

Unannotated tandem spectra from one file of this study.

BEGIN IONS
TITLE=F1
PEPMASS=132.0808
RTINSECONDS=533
105.0698 1
117.0572 9
132.0807 100
END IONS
